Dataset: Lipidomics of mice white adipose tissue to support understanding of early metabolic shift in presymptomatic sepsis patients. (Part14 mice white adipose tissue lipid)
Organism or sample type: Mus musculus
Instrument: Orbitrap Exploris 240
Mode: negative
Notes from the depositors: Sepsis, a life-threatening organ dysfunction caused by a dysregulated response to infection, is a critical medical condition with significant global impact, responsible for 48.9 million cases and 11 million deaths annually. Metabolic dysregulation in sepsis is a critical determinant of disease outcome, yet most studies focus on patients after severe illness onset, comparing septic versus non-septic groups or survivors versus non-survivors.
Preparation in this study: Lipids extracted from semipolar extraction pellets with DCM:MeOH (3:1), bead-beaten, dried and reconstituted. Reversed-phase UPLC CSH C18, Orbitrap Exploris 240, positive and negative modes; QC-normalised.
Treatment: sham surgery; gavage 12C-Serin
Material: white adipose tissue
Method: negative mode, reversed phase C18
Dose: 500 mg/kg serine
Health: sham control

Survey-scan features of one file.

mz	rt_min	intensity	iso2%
353.200	3.18	2.7e5	-
790.585	3.18	2.6e5	-
541.257	3.18	2.5e5	-
523.252	3.18	2.4e5	-
709.521	3.18	2.3e5	-
378.918	3.18	2.3e5	-
1081.904	3.18	1.9e5	-
508.876	3.18	1.8e5	-
343.994	3.18	1.7e5	-
625.125	3.18	1.7e5	-
310.871	3.18	1.5e5	-
205.988	3.18	1.2e5	-
203.074	3.18	1.1e5	-
806.461	3.18	1.1e5	-
226.966	3.18	1.1e5	-
603.228	3.18	1.1e5	-
326.904	3.18	1.1e5	-
486.228	3.18	1.0e5	-
429.179	3.18	1.0e5	-
522.195	3.18	1.0e5	-
427.178	3.18	9.9e4	-
1469.178	3.18	9.9e4	-
424.911	3.18	9.5e4	-
1004.406	3.18	8.6e4	-
807.095	3.18	8.3e4	-
441.252	3.18	8.2e4	-
201.071	3.18	8.0e4	-
1027.435	3.18	7.7e4	-
384.874	3.18	7.7e4	-
519.186	3.18	7.5e4	-
777.414	3.18	7.5e4	-
759.540	3.18	7.2e4	-
731.066	3.18	7.2e4	-
227.494	3.18	6.7e4	-
729.452	3.18	6.6e4	-
759.501	3.18	6.6e4	-
294.954	3.18	6.5e4	-
489.279	3.18	5.8e4	-
472.176	3.19	3.4e5	-
609.151	3.19	2.2e5	-
